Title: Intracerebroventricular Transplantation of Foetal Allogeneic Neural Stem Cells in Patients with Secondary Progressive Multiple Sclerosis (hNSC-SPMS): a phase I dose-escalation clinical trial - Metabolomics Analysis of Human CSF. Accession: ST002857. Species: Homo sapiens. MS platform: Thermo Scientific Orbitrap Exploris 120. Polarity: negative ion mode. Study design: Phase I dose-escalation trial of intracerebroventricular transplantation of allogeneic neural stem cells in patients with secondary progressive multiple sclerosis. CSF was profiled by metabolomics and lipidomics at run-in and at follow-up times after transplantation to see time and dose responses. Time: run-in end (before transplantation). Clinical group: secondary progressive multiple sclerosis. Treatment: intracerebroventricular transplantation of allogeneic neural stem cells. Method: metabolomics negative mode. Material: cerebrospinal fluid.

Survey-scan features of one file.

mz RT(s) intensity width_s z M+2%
718.761 50 1.3e5 2 - -
750.766 50 1.3e5 2 - -
498.845 50 1.3e5 2 - -
264.926 50 1.2e5 4 - -
686.812 50 1.2e5 2 - -
538.837 50 1.1e5 2 - -
312.914 50 1.1e5 2 - -
526.897 50 1.1e5 2 - -
296.919 50 1.1e5 2 - -
628.771 50 1.0e5 2 - -
800.764 50 9.9e4 1 - -
644.802 50 9.7e4 2 - -
824.725 50 9.6e4 2 - -
492.907 50 9.4e4 3 - -
882.766 50 8.4e4 2 - -
142.975 50 7.7e4 2 - -
484.887 50 7.4e4 2 - -
176.976 50 7.1e4 1 - -
228.932 50 9.7e5 3 - -
188.939 50 5.0e5 3 - -
220.945 50 4.2e5 4 - -
482.871 50 4.2e5 2 - -
400.868 50 4.1e5 2 - -
272.958 50 3.6e5 3 - -
268.924 50 3.3e5 2 - -
122.968 50 2.5e5 4 - -
294.904 50 2.5e5 2 - -
506.832 50 1.8e5 2 - -
432.873 50 1.7e5 2 - -
328.901 50 1.6e5 3 - -
256.927 50 1.4e5 2 - -
206.950 50 1.3e5 3 - -
350.870 50 8.9e4 2 - -
840.699 50 8.1e4 2 - -
180.952 50 8.0e4 5 - -
522.806 50 7.6e4 2 - -
816.737 50 6.8e4 2 - -
140.978 50 1.5e5 3 - -
178.934 50 1.4e5 4 - -
220.919 50 9.2e4 3 - -
184.968 50 8.8e4 2 - -
195.086 50 6.5e4 3 - -
162.960 51 1.2e6 4 - -
222.937 51 3.8e5 5 - -
244.906 51 1.7e5 3 - -
368.893 51 1.4e5 3 - -
410.904 51 1.3e5 3 - -
416.842 51 9.9e4 2 - -
129.019 51 7.8e4 2 - -
182.923 51 8.3e4 4 - -
198.963 51 6.5e4 4 - -
262.929 51 3.0e5 4 - -
180.926 51 2.6e5 4 - -
191.020 51 1.5e5 9 - -
246.898 51 1.3e5 3 - -
74.962 51 2.0e5 8 - -
224.934 51 1.4e5 4 - -
156.965 51 1.1e5 5 - -
166.957 51 8.0e4 4 - -
76.959 51 7.6e4 6 - -
96.970 52 1.7e5 6 - -
126.905 52 7.8e4 16 - -
129.019 53 7.3e4 2 - -
80.917 53 4.0e5 61 - -
151.026 53 2.5e5 1 - -
180.067 53 6.9e5 1 - -
131.071 53 2.0e5 1 - -
91.022 53 1.8e5 1 - -
262.070 53 8.6e4 1 - -
135.031 53 7.7e4 1 - -
243.062 54 6.1e5 1 1 -
279.039 54 2.2e5 1 - -
98.025 54 2.0e5 9 - -
115.040 54 1.7e5 21 - -
281.036 54 7.9e4 1 - -
212.090 54 3.5e5 2 1 -
170.080 54 1.9e5 2 - -
188.046 54 1.0e5 2 - -
252.083 54 7.5e4 2 - -
198.075 54 6.5e4 2 - -
91.022 54 1.9e5 1 - -
136.892 54 1.5e5 15 - -
241.012 54 1.3e5 2 - -
93.021 55 1.2e5 4 - -
203.023 55 8.5e4 2 - -
121.030 55 7.3e4 14 - -
134.895 55 4.5e5 18 - -
194.906 56 3.1e5 12 - -
174.992 56 1.4e5 5 - -
91.022 57 1.8e5 17 - -
93.021 59 1.2e5 4 - -
193.963 59 1.3e5 26 - -
192.965 59 6.5e4 17 - -
117.929 60 1.2e5 10 - -
98.025 61 2.0e5 4 - -
71.014 61 1.0e5 59 - -
75.009 62 2.0e5 12 - -
68.014 62 1.7e5 54 - -
109.041 62 7.6e4 21 - -
96.970 63 1.6e5 29 - -
